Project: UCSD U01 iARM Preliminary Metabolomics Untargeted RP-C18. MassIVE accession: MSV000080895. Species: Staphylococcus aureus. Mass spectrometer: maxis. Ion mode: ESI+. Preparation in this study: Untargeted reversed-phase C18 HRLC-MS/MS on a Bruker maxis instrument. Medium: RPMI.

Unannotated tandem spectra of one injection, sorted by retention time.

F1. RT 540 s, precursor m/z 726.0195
> 175.1337/999
> 117.0920/848
> 233.1738/417
> 389.2458/392
> 186.1243/371
> 331.2087/348
> 447.2867/291
> 87.0456/260
> 291.2141/243
> 349.2569/243
> 215.1530/239
> 505.3362/235
> 255.1549/218
> 101.0684/205
> 342.7706/189
> 429.2865/186
> 563.3882/178
> 108.0850/176

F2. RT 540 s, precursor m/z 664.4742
> 87.0442/999
> 203.1266/383
> 495.2554/316
> 181.1250/312
> 291.2196/300
> 533.3325/293
> 99.0798/288
> 552.3292/278
> 417.2497/276
> 591.3622/274
> 117.0921/266
> 649.4188/238
> 664.4746/238
> 573.3665/235
> 341.1980/219
> 283.2016/216
> 662.4489/212
> 247.1786/193

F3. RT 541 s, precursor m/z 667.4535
> 646.4222/999
> 87.0456/929
> 622.0245/907
> 475.2851/501
> 203.1288/454
> 588.3834/406
> 594.9080/373
> 476.2890/348
> 646.9254/344
> 261.1683/333
> 341.1934/333
> 510.8350/322
> 533.3416/311
> 284.8130/304
> 417.2445/300
> 591.3595/293
> 234.1763/278
> 175.1309/274

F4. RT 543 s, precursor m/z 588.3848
> 588.3823/999
> 157.1196/178
> 544.8710/135
> 565.8799/135
> 536.8689/130
> 184.8917/126
> 260.9937/126
> 278.0670/124
> 166.0480/121
> 343.2092/117
> 97.0721/114
> 254.9337/112
> 277.0668/112
> 295.1926/110
> 115.0747/107
> 107.9695/103
> 180.1341/103
> 148.0485/101

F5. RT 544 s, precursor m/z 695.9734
> 87.0457/999
> 203.1252/779
> 117.0913/679
> 523.4742/625
> 261.1723/537
> 355.0727/532
> 675.4542/521
> 115.0791/457
> 533.3320/426
> 675.9451/343
> 299.0632/297
> 341.1921/297
> 229.1408/294
> 417.2445/289
> 429.0879/276
> 292.2120/266
> 631.4070/256
> 359.1987/245

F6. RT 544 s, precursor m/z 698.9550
> 698.9539/999
> 355.0715/150
> 87.0468/127
> 299.0624/107
> 356.0708/84
> 676.4523/61
> 203.1252/59
> 301.0619/55
> 341.1918/54
> 223.0626/53
> 399.2288/52
> 675.9537/51
> 224.0692/49
> 675.4459/47
> 359.0274/45
> 297.0830/44
> 285.0086/39
> 429.0869/38

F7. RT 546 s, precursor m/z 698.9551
> 698.9554/999
> 355.0714/220
> 299.0642/130
> 356.0729/114
> 675.4508/110
> 87.0459/95
> 675.9533/86
> 359.0287/84
> 429.0919/82
> 203.1270/66
> 223.0660/65
> 676.4570/61
> 371.1042/59
> 200.1191/57
> 300.0649/56
> 285.0109/52
> 341.0172/43
> 360.0293/43

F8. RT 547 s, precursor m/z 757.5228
> 757.5223/999
> 117.0920/102
> 175.1337/71
> 118.0978/45
> 233.1757/41
> 115.0795/35
> 313.1997/34
> 299.0610/33
> 215.1487/32
> 503.1084/31
> 227.0424/29
> 234.1813/28
> 429.2812/28
> 291.2214/26
> 99.0823/24
> 371.2392/22
> 176.1364/22
> 430.2863/21

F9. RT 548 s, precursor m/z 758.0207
> 758.0212/999
> 175.1329/140
> 756.5074/115
> 447.2884/69
> 299.0607/59
> 117.0913/58
> 359.0262/57
> 331.2048/56
> 157.1222/54
> 215.1447/50
> 429.2942/50
> 255.1544/49
> 291.2221/48
> 167.0549/41
> 81.0736/37
> 136.1091/37
> 113.0917/36
> 313.1991/36

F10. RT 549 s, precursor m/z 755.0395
> 175.1328/999
> 429.2870/920
> 233.1747/850
> 389.2480/787
> 117.0937/771
> 299.0570/755
> 133.0852/747
> 313.2033/732
> 563.3663/700
> 291.2133/661
> 447.2878/653
> 177.1161/629
> 505.3362/629
> 410.8771/621
> 329.1907/606
> 121.0704/590
> 157.1009/590
> 677.4363/590

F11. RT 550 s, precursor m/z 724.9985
> 87.0449/999
> 203.1291/529
> 341.1953/356
> 261.1667/348
> 707.4503/280
> 319.2110/278
> 88.0516/259
> 704.9715/253
> 200.1273/249
> 233.1718/248
> 457.2826/241
> 117.0926/224
> 417.2433/218
> 689.4670/213
> 399.2361/204
> 475.2851/197
> 229.1429/189
> 320.2100/184

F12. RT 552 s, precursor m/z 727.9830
> 727.9830/999
> 87.0470/152
> 704.4750/148
> 203.1311/88
> 704.9818/78
> 417.2523/69
> 341.1929/58
> 359.2081/52
> 705.4846/49
> 261.1717/47
> 475.2942/44
> 726.0953/40
> 649.4109/38
> 399.2433/36
> 109.1016/34
> 319.2177/32
> 726.1607/32
> 533.3562/30

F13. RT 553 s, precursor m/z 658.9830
> 157.1247/999
> 115.0774/758
> 99.0854/561
> 603.4202/533
> 245.1206/438
> 117.0980/427
> 389.2658/427
> 656.4380/427
> 118.0961/421
> 371.2438/399
> 545.3745/399
> 575.8919/376
> 119.0854/365
> 525.3574/354
> 563.3899/354
> 215.1666/348
> 227.1151/331
> 199.1709/326

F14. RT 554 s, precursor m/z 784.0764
> 117.0933/999
> 175.1360/935
> 233.1800/837
> 429.2879/475
> 186.1303/371
> 545.3755/302
> 234.1880/273
> 87.0487/251
> 255.1600/251
> 115.0790/238
> 447.2907/231
> 389.2575/222
> 507.3582/222
> 371.2466/218
> 291.2122/213
> 390.2607/193
> 99.0885/186
> 313.2023/184

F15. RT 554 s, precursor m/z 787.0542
> 787.0550/999
> 117.0936/235
> 175.1355/137
> 785.5405/125
> 371.2421/96
> 186.1271/94
> 233.1792/88
> 389.2593/76
> 255.1605/71
> 118.0960/55
> 621.4310/53
> 175.0378/51
> 99.0884/48
> 215.1476/47
> 677.4726/43
> 487.3295/42
> 273.1905/41
> 762.5218/41

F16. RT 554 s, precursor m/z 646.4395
> 646.4352/999
> 157.1231/135
> 623.4329/131
> 644.4538/110
> 623.9420/100
> 429.2888/97
> 99.0837/88
> 411.2797/84
> 87.0469/83
> 644.5159/81
> 206.1444/78
> 215.1679/78
> 233.1853/78
> 613.4262/76
> 458.9708/69
> 568.3723/69
> 163.1129/65
> 312.2203/65

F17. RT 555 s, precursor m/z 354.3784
> 354.3784/999
> 284.2985/462
> 285.3017/122
> 102.0938/31
> 172.1774/26
> 286.3043/21
> 144.1405/21
> 158.1557/19
> 214.2166/17
> 130.1546/12
> 325.3239/11
> 229.2353/11
> 117.1199/11
> 88.1138/11
> 116.1098/10
> 81.0712/10
> 202.8043/10
> 264.1126/10

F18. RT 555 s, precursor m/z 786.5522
> 786.5495/999
> 117.0934/247
> 233.1778/112
> 115.0780/89
> 175.1353/75
> 284.8191/73
> 99.0796/61
> 215.1458/57
> 186.1285/55
> 219.1738/55
> 87.0493/49
> 429.2750/49
> 503.3369/47
> 251.1870/46
> 234.1807/44
> 255.1624/41
> 447.2992/41
> 157.1061/39

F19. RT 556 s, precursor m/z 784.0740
> 117.0929/999
> 175.1355/598
> 186.1247/357
> 115.0778/338
> 233.1789/324
> 244.1709/234
> 349.2625/193
> 83.0900/192
> 255.1560/192
> 679.4580/190
> 429.2879/188
> 313.2065/186
> 603.4243/186
> 331.2208/185
> 332.2205/179
> 563.3823/171
> 89.0535/167
> 621.4306/157

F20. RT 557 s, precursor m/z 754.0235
> 87.0466/999
> 203.1316/765
> 261.1705/459
> 733.4984/446
> 233.1752/370
> 200.1219/342
> 417.2513/309
> 475.2865/305
> 733.9980/302
> 145.0871/282
> 533.3445/269
> 341.1954/248
> 115.0781/223
> 707.4578/213
> 175.1347/200
> 176.1404/190
> 117.0922/181
> 727.9572/173

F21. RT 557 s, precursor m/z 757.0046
> 757.0027/999
> 87.0467/99
> 203.1284/97
> 733.4964/94
> 734.4962/69
> 734.0042/64
> 476.2944/50
> 117.0892/49
> 475.2881/47
> 417.2455/42
> 359.2036/38
> 261.1725/38
> 399.2421/37
> 342.1994/36
> 200.1232/36
> 415.2353/32
> 88.0527/28
> 319.2166/28

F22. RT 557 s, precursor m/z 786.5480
> 786.5477/999
> 756.9968/144
> 737.5126/130
> 661.4476/106
> 756.5048/102
> 662.4673/90
> 117.0942/89
> 447.3031/88
> 78.1022/75
> 705.4545/72
> 266.1798/71
> 295.1890/70
> 679.4826/68
> 750.2697/68
> 267.9569/67
> 739.4949/67
> 784.1819/67
> 157.1029/65

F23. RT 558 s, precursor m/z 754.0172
> 87.0461/999
> 734.0002/616
> 203.1284/536
> 733.4930/514
> 117.0918/459
> 261.1703/361
> 417.2502/310
> 145.0880/304
> 101.0964/281
> 200.1221/257
> 341.1929/225
> 99.0796/211
> 115.0765/211
> 88.0543/210
> 710.9966/210
> 359.2019/198
> 704.4764/195
> 107.9657/191

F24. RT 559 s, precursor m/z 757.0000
> 756.9957/999
> 87.0466/301
> 319.2108/140
> 203.1286/106
> 733.9915/97
> 200.1228/93
> 399.2359/87
> 261.1677/82
> 733.5015/79
> 117.0909/74
> 204.1374/66
> 417.2371/61
> 533.3353/60
> 707.4522/55
> 400.2270/52
> 190.9004/50
> 233.1718/50
> 229.1411/46

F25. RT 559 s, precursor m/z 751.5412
> 87.0472/999
> 157.1267/436
> 203.1279/422
> 117.0957/405
> 359.2039/284
> 649.4194/255
> 233.1774/241
> 145.0857/237
> 475.2867/235
> 319.2106/228
> 261.1713/208
> 675.4518/203
> 533.3313/185
> 749.5240/185
> 429.2864/183
> 316.7070/174
> 251.0297/168
> 215.1723/165

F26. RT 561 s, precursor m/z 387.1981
> 387.1981/999
> 385.2549/401
> 341.1936/279
> 283.1523/232
> 202.8998/124
> 341.2302/124
> 105.0683/114
> 132.8331/114
> 289.1844/114
> 216.0820/112
> 340.6832/107
> 287.1327/99
> 385.3677/99
> 217.9621/97
> 225.0329/96
> 279.0952/96
> 167.0534/94
> 126.0643/92

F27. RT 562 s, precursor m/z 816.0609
> 816.0628/999
> 117.0948/198
> 175.1344/138
> 233.1741/106
> 814.5471/82
> 291.2193/64
> 813.9027/63
> 186.1195/54
> 389.2625/52
> 240.9798/50
> 234.1806/49
> 87.0487/47
> 675.9341/47
> 255.1554/46
> 139.0794/41
> 331.1984/41
> 411.7237/40
> 194.1447/40

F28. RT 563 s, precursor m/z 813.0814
> 117.0925/999
> 175.1338/437
> 233.1756/359
> 215.1404/357
> 389.2518/320
> 291.2169/290
> 186.1236/286
> 115.0813/245
> 447.2926/232
> 107.9713/196
> 331.2122/164
> 786.0157/155
> 786.5286/132
> 255.1601/129
> 244.1746/121
> 97.0699/115
> 545.3517/115
> 157.0981/110

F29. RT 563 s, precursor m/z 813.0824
> 175.1333/999
> 117.0938/981
> 233.1731/932
> 176.1371/755
> 115.0767/493
> 389.2513/480
> 795.5467/471
> 331.2059/449
> 99.0858/422
> 186.1260/422
> 447.2880/417
> 561.3555/413
> 255.1549/404
> 291.2203/404
> 157.0982/369
> 232.9169/360
> 735.5017/355
> 533.3221/342

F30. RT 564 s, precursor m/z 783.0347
> 203.1257/999
> 87.0469/887
> 200.1221/526
> 117.0915/444
> 233.1716/361
> 341.1944/311
> 261.1678/291
> 258.1599/284
> 204.1351/247
> 763.0001/240
> 417.2458/226
> 145.0876/220
> 475.2921/220
> 314.2058/175
> 649.4121/172
> 457.2794/163
> 224.1720/159
> 175.1310/157

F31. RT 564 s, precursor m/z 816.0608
> 816.0659/999
> 117.0912/193
> 233.1755/136
> 814.5601/111
> 621.4237/88
> 186.1240/84
> 389.2404/82
> 785.5013/81
> 115.0760/79
> 175.1320/78
> 447.3008/66
> 157.1034/61
> 331.2059/53
> 797.5391/53
> 786.0124/53
> 660.4467/49
> 677.4330/48
> 795.5361/47

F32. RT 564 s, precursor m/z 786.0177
> 786.0157/999
> 87.0444/211
> 762.5102/148
> 200.1284/107
> 203.1281/84
> 145.0908/81
> 763.0051/74
> 417.2412/71
> 115.0780/69
> 284.8132/61
> 359.1994/56
> 229.1550/51
> 475.2862/51
> 765.4897/49
> 99.0846/48
> 763.5135/45
> 533.3381/45
> 515.3124/44

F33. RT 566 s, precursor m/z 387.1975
> 387.1988/999
> 341.1898/355
> 283.1474/198
> 385.2525/146
> 115.0596/142
> 107.9796/134
> 113.0301/108
> 64.0334/105
> 323.3200/98
> 118.0664/95
> 190.0478/95
> 305.0760/95
> 177.0099/90
> 213.1639/90
> 326.6636/90
> 143.0602/87
> 221.0869/84
> 384.2836/82

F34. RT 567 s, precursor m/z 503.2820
> 503.2780/999
> 457.2772/366
> 501.5165/290
> 458.2748/239
> 501.3469/176
> 213.0914/131
> 107.9672/124
> 184.8910/109
> 176.0643/108
> 337.1261/106
> 437.1791/104
> 214.0498/102
> 495.1725/102
> 235.0699/100
> 182.8925/99
> 279.0620/99
> 441.7298/99
> 241.1959/97

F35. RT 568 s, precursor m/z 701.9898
> 157.1224/999
> 698.4478/843
> 681.4573/594
> 699.4714/583
> 698.9556/572
> 487.3275/560
> 371.2442/544
> 400.7297/522
> 233.1719/511
> 661.4614/461
> 234.0256/455
> 87.0468/450
> 560.8794/416
> 471.2450/411
> 173.1355/405
> 177.1159/389
> 408.3184/389
> 119.0816/383

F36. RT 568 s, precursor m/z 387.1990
> 387.1981/999
> 385.2507/374
> 341.1910/372
> 283.1528/229
> 295.1888/229
> 184.8860/203
> 87.9599/167
> 342.1931/156
> 145.0213/146
> 76.0628/142
> 87.0468/138
> 329.1763/138
> 213.2452/132
> 115.9612/120
> 327.1740/118
> 280.6983/108
> 225.0359/102
> 111.0857/100

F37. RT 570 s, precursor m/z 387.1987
> 387.1970/999
> 385.2579/593
> 341.1924/451
> 283.1512/172
> 117.0728/166
> 207.1182/146
> 186.8821/135
> 162.0478/131
> 221.0872/131
> 283.1817/131
> 322.0773/125
> 287.8339/123
> 186.0162/121
> 340.3568/119
> 342.1976/117
> 273.1362/115
> 288.1510/115
> 356.2309/115

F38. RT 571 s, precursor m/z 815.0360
> 815.0349/999
> 87.0463/285
> 203.1262/258
> 200.1218/202
> 792.0278/130
> 261.1683/103
> 341.1938/96
> 417.2455/88
> 157.1209/81
> 792.5323/79
> 145.0850/77
> 533.3357/77
> 591.3698/61
> 765.4946/59
> 68.9043/53
> 149.0225/50
> 283.8378/50
> 204.1275/50

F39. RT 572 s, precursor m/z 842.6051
> 175.1332/999
> 117.0921/899
> 233.1763/733
> 186.1225/528
> 371.2314/467
> 215.1482/447
> 234.1786/399
> 735.4803/367
> 271.1915/338
> 177.1184/306
> 214.1345/306
> 675.2684/306
> 431.8503/302
> 621.4106/286
> 187.1268/282
> 90.9815/278
> 291.2190/278
> 344.7648/278

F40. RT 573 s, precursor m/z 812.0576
> 87.0455/999
> 203.1311/796
> 417.2464/620
> 261.1688/613
> 233.1734/561
> 765.4956/523
> 341.1963/451
> 117.0909/438
> 200.1208/376
> 707.4496/355
> 145.0856/344
> 791.5333/331
> 175.1288/327
> 377.2588/313
> 235.1584/265
> 88.0531/255
> 476.2991/251
> 649.4128/251

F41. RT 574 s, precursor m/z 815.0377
> 815.0358/999
> 87.0474/351
> 399.2350/117
> 791.5352/115
> 708.4590/114
> 233.1780/103
> 168.0390/92
> 108.0355/91
> 229.1393/90
> 261.1721/90
> 203.1278/88
> 246.0768/80
> 157.1259/78
> 200.1204/76
> 118.0946/74
> 145.0860/74
> 256.1555/73
> 345.2411/73

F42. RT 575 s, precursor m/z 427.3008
> 427.3033/999
> 371.1675/172
> 80.9482/138
> 140.9024/129
> 186.8958/127
> 254.9177/125
> 425.3397/123
> 183.0701/121
> 258.9294/114
> 175.0399/108
> 145.0789/102
> 242.8475/100
> 138.9135/98
> 159.0455/98
> 312.0988/98
> 146.9236/97
> 126.1023/95
> 368.1481/95

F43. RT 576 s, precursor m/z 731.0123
> 157.1219/999
> 728.4825/911
> 411.2846/854
> 727.9985/790
> 371.2342/519
> 87.0473/512
> 99.0859/493
> 207.8600/487
> 273.2514/487
> 353.2301/480
> 101.1046/474
> 175.1336/474
> 124.1190/455
> 117.0909/417
> 158.1269/405
> 236.1595/405
> 311.1444/405
> 469.3112/405

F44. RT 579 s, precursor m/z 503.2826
> 503.2830/999
> 457.2757/247
> 184.8879/184
> 458.2728/182
> 242.8520/178
> 501.3484/176
> 123.1398/169
> 240.1121/169
> 399.2368/157
> 177.0853/137
> 259.1259/121
> 217.9359/119
> 223.1287/115
> 126.0309/112
> 179.0338/106
> 437.2003/104
> 445.2336/104
> 107.9694/101

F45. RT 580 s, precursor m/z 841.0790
> 87.0464/999
> 203.1286/591
> 117.0896/441
> 261.1721/316
> 823.5359/302
> 531.3229/281
> 139.0749/270
> 200.1252/268
> 229.1421/251
> 534.3331/235
> 591.3610/196
> 258.1649/187
> 314.2272/187
> 475.2885/187
> 533.3243/185
> 415.2248/182
> 649.4141/180
> 157.1260/175

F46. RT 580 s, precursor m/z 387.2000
> 387.1990/999
> 385.2644/557
> 341.1951/454
> 165.0350/122
> 342.1875/108
> 341.2443/107
> 176.0592/105
> 111.0796/103
> 271.1229/98
> 332.2133/98
> 265.0979/97
> 295.1856/97
> 193.1270/95
> 143.0033/93
> 282.7840/90
> 385.1223/90
> 329.1622/88
> 216.0998/86

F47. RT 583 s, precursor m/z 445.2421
> 445.2410/999
> 191.9079/192
> 399.2375/185
> 443.3405/168
> 183.0621/156
> 400.2415/149
> 213.0162/123
> 245.1019/111
> 181.9476/108
> 277.1164/101
> 184.8899/99
> 300.1555/99
> 124.0858/95
> 258.8047/89
> 341.1851/89
> 432.3507/89
> 158.0644/86
> 140.0684/84

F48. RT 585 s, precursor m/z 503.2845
> 503.2831/999
> 457.2794/449
> 399.2366/334
> 158.9652/212
> 120.0831/198
> 200.0654/196
> 458.2778/176
> 501.5175/174
> 80.9553/160
> 138.9085/160
> 171.9710/149
> 242.8526/144
> 494.6821/142
> 133.0877/138
> 184.8900/138
> 202.9653/135
> 400.2446/135
> 262.7693/133

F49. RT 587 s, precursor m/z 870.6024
> 157.1240/999
> 87.0476/920
> 117.0921/836
> 145.0894/803
> 341.1909/633
> 233.1758/620
> 436.3026/555
> 200.1175/522
> 339.0085/516
> 591.3798/509
> 157.1010/496
> 273.2151/496
> 320.2106/496
> 175.1371/450
> 203.1263/450
> 584.9645/444
> 600.1251/444
> 209.1803/438

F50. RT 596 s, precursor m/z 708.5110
> 551.3267/999
> 607.3911/979
> 495.2674/809
> 663.4542/648
> 664.4567/629
> 552.3321/446
> 608.3936/412
> 496.2685/367
> 609.3993/233
> 665.4531/170
> 439.1963/168
> 216.9215/165
> 497.2694/135
> 310.8344/77
> 706.4865/77
> 176.0617/71
> 526.9097/71
> 553.3380/71

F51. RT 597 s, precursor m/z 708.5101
> 551.3276/999
> 607.3904/854
> 495.2667/772
> 663.4509/715
> 664.4575/426
> 552.3303/405
> 496.2713/349
> 608.3926/348
> 439.2013/256
> 609.3950/123
> 665.4596/121
> 553.3284/107
> 226.9511/84
> 497.2744/82
> 158.9670/66
> 440.2116/64
> 666.4647/61
> 216.9256/48

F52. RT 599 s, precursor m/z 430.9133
> 158.9646/999
> 226.9523/520
> 90.9776/363
> 227.9537/102
> 429.2771/87
> 268.0583/75
> 184.8879/66
> 429.3076/49
> 229.0256/46
> 161.0170/44
> 182.8911/44
> 428.3026/44
> 91.9796/41
> 166.9198/41
> 201.1340/41
> 227.0533/40
> 259.0923/39
> 158.0517/39
